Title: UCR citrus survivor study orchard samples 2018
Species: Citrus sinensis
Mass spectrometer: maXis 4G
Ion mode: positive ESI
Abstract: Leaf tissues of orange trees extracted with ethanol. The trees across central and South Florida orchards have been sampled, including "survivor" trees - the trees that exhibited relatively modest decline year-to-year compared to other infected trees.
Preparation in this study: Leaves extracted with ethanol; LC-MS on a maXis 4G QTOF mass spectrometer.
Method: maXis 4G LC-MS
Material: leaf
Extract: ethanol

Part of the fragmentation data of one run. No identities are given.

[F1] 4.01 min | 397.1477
[397.149;1.00 395.215;0.04 337.108;0.02 327.134;0.03 326.137;0.03 325.127;0.28 322.075;0.02 295.142;0.02 272.070;0.02 262.974;0.02 239.014;0.03 218.054;0.02 203.027;0.02 166.070;0.02 161.134;0.04 157.078;0.02 151.073;0.03 119.087;0.02]

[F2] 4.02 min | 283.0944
[283.094;1.00 281.078;0.02 266.155;0.01 254.093;0.01 253.081;0.03 236.149;0.01 224.105;0.02 210.138;0.01 198.090;0.01 197.113;0.01 196.115;0.13 182.090;0.01 181.088;0.03 168.092;0.01 159.004;0.01 147.114;0.01 137.095;0.01 97.097;0.01]

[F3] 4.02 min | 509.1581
[507.221;0.21 299.092;0.13 289.056;0.05 283.094;0.47 282.087;0.12 281.080;1.00 269.081;0.07 265.089;0.04 252.071;0.07 251.068;0.48 249.077;0.10 229.088;0.04 165.092;0.05 138.092;0.06 105.034;0.05]

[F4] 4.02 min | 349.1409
[349.144;1.00 347.234;0.04 334.089;0.07 333.085;0.20 332.071;0.05 331.136;0.04 316.078;0.04 315.083;0.05 306.095;0.04 300.048;0.05 279.150;0.05 255.018;0.04 226.046;0.06 207.080;0.04 205.231;0.04 161.993;0.04 151.077;0.04 109.104;0.03]

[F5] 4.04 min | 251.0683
[251.068;1.00 221.135;0.10 205.113;0.10 205.041;0.09 198.039;0.12 168.094;0.07 165.097;0.10 157.062;0.09 136.047;0.07 134.059;0.10 126.989;0.08 105.033;0.12 81.069;0.08]

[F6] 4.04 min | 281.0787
[281.081;1.00 279.199;0.12 272.070;0.08 259.094;0.07 258.086;0.07 241.046;0.08 231.100;0.09 225.081;0.08 219.177;0.09 214.984;0.07 197.050;0.10 196.111;0.17 176.041;0.07 145.100;0.07 120.081;0.07 117.074;0.07 115.079;0.10 81.071;0.15]

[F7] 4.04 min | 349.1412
[349.142;1.00 334.092;0.06 333.085;0.15 332.076;0.05 330.105;0.06 329.117;0.05 315.073;0.14 309.104;0.05 272.057;0.14 254.041;0.05 244.058;0.07 237.082;0.05 229.036;0.05 215.079;0.05 212.056;0.05 191.092;0.06 187.069;0.05 159.006;0.06]

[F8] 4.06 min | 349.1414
[349.141;1.00 347.125;0.04 333.099;0.03 324.280;0.03 315.170;0.04 306.121;0.04 283.094;0.04 274.076;0.04 257.028;0.05 183.069;0.03 175.039;0.04 167.105;0.03 167.073;0.04 151.052;0.03 148.112;0.04 129.070;0.04 107.084;0.03 86.096;0.04]

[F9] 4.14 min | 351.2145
[351.214;0.70 349.141;1.00 331.161;0.06 325.804;0.05 275.113;0.05 274.010;0.05 262.120;0.07 215.142;0.08 205.046;0.07 191.092;0.04 179.005;0.05 178.133;0.05 169.124;0.05 142.086;0.06 119.084;0.07]

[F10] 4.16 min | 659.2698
[659.270;0.54 632.125;0.49 614.122;0.55 613.104;0.58 599.251;0.95 409.198;0.54 391.196;0.54 351.192;0.55 329.015;0.58 253.122;0.54 215.109;0.63 209.133;0.58 183.116;0.54 165.091;0.56 161.060;0.68 145.101;0.59 127.040;1.00 121.099;0.47]

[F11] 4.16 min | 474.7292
[474.727;1.00 473.187;0.05 466.729;0.04 465.723;0.11 462.111;0.07 460.739;0.05 460.229;0.07 459.708;0.04 453.112;0.05 445.719;0.04 354.655;0.04 308.088;0.04 251.069;0.28 245.116;0.09 243.097;0.05 230.086;0.05 229.087;0.25 85.029;0.04]

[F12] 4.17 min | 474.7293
[474.728;1.00 467.738;0.05 465.729;0.07 460.709;0.06 459.715;0.08 453.116;0.06 413.208;0.06 411.199;0.09 402.192;0.07 372.658;0.07 290.051;0.06 269.077;0.08 251.069;0.59 245.117;0.15 231.090;0.06 229.086;0.61 188.115;0.06 145.102;0.05]

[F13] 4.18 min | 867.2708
[560.154;0.20 559.156;0.41 381.135;1.00 349.107;0.27 325.082;0.22 315.049;0.30 289.082;0.25 288.086;0.90 273.059;0.48 243.101;0.23 221.046;0.29 207.066;0.42 205.085;0.34 189.056;0.30 179.035;0.82 177.057;0.48 173.059;0.74 153.015;0.20]

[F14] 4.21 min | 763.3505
[763.349;1.00 761.334;0.11 601.297;0.36 541.283;0.29 474.726;0.12 464.248;0.09 376.101;0.09 369.122;0.09 325.132;0.11 299.089;0.12 274.072;0.10 259.092;0.09 242.079;0.31 207.063;0.15 185.133;0.09 167.071;0.14 145.030;0.09 137.060;0.09]

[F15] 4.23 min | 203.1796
[203.183;1.00 201.056;0.10 188.242;0.08 177.052;0.09 172.031;0.08 163.014;0.08 162.133;0.09 161.032;0.09 160.048;0.09 160.017;0.09 147.114;0.08 124.128;0.14 121.102;0.23 119.083;0.12 115.077;0.09 109.100;0.12 83.086;0.09 81.068;0.16]

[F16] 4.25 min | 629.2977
[629.305;1.00 627.296;0.29 475.209;0.16 474.201;0.54 403.176;0.20 402.687;0.43 343.085;0.28 296.130;0.25 293.128;0.21 281.074;0.15 242.118;0.18 210.084;0.19 209.084;0.25 207.070;0.18 191.068;0.26 146.061;0.39 131.049;0.21 120.079;0.30]

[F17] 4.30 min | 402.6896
[402.690;1.00 389.194;0.02 388.693;0.02 380.161;0.01 353.689;0.01 353.172;0.02 339.659;0.02 339.159;0.02 338.658;0.01 338.160;0.02 335.119;0.02 324.664;0.01 324.159;0.01 317.654;0.01 311.149;0.01 170.059;0.01 131.071;0.02 130.065;0.11]

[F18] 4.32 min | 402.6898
[402.689;1.00 401.144;0.06 386.660;0.06 386.178;0.05 371.163;0.06 367.237;0.05 353.664;0.06 338.669;0.06 335.128;0.11 273.185;0.06 237.147;0.06 237.097;0.06 229.082;0.10 202.170;0.07 194.120;0.10 173.102;0.06 168.090;0.06 130.065;0.14]

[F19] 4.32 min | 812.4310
[812.432;1.00 542.291;0.10 514.300;0.13 500.250;0.15 430.223;0.10 429.216;0.37 402.695;0.09 326.106;0.09 325.112;0.11 317.136;0.10 316.130;0.38 301.069;0.15 288.135;0.11 272.099;0.11 224.105;0.08 211.146;0.08 207.065;0.16 200.107;0.11]

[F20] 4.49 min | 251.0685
[251.070;1.00 229.110;0.04 208.141;0.03 195.066;0.04 190.088;0.05 187.071;0.04 180.039;0.05 179.004;0.03 172.005;0.04 166.087;0.10 166.055;0.04 164.115;0.03 158.114;0.04 144.078;0.03 135.065;0.03 123.117;0.03 105.031;0.04 99.082;0.03]

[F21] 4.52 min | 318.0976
[318.099;1.00 303.072;0.16 302.060;0.07 288.050;0.03 287.072;0.04 286.068;0.06 285.065;0.29 283.093;0.02 274.067;0.06 273.066;0.03 259.089;0.03 258.074;0.03 258.035;0.03 257.069;0.15 229.072;0.09 229.044;0.03 200.067;0.04 186.054;0.08]

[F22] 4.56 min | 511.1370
[285.073;0.16 282.083;0.05 281.079;0.39 269.078;0.04 268.067;0.16 267.097;0.05 267.062;1.00 265.083;0.15 251.068;0.13]

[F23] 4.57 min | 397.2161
[397.219;0.07 304.140;0.21 303.138;1.00 289.158;0.05 265.160;0.14 237.127;0.05 225.127;0.05 223.112;0.06 219.080;0.11 199.113;0.07 197.096;0.18 195.080;0.05 173.096;0.29 171.081;0.05 158.073;0.09 157.064;0.05 155.085;0.17 145.065;0.09]

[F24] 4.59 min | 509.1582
[507.187;0.08 300.093;0.11 299.090;0.29 282.083;0.19 281.078;1.00 279.118;0.27 278.116;0.87 269.077;0.15 267.067;0.11 260.100;0.07 259.096;0.08 256.135;0.18 252.074;0.10 251.069;0.49 245.080;0.09 201.049;0.06 135.081;0.07 105.032;0.10]

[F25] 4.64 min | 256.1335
[256.135;0.50 244.073;0.11 243.067;0.09 229.049;1.00 227.071;0.41 217.083;0.08 217.051;0.10 215.070;0.08 213.056;0.09 205.049;0.29 202.026;0.06 201.057;0.21 190.025;0.10 189.055;0.15 184.050;0.07 161.061;0.07 135.080;0.59 105.033;0.72]

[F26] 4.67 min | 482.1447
[482.145;0.35 272.055;0.26 259.096;0.10 252.073;0.23 251.069;1.00 244.060;0.25]

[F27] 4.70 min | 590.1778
[587.243;0.17 371.103;1.00 362.100;0.85 361.237;0.17 349.142;0.31 345.242;0.45 275.073;0.31 266.068;0.64 257.064;0.43 249.071;0.15 248.056;0.51 229.085;0.47 213.055;0.16 203.181;0.23 201.065;0.17 177.059;0.15 175.038;0.23 147.044;0.15]

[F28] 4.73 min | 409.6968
[409.697;1.00 400.692;0.01 396.200;0.01 395.703;0.02 374.684;0.01 374.177;0.02 360.682;0.01 360.180;0.02 351.169;0.01 345.166;0.01 339.153;0.01 332.171;0.01 325.161;0.01 324.664;0.01 210.052;0.01 170.061;0.02 131.067;0.01 130.065;0.15]

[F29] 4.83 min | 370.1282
[370.128;0.90 358.102;0.23 357.096;0.32 355.105;0.46 344.083;0.11 343.080;1.00 341.063;0.08 340.091;0.21 339.089;0.11 329.101;0.35 327.086;0.26 327.047;0.13 315.085;0.24 313.069;0.11 312.099;0.26 311.090;0.13 295.060;0.08 269.078;0.09]

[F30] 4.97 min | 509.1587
[509.157;0.13 299.088;0.12 282.085;0.13 281.079;1.00 273.063;0.04 272.058;0.06 269.080;0.13 267.064;0.06 265.083;0.07 252.069;0.07 251.068;0.58 151.069;0.06]
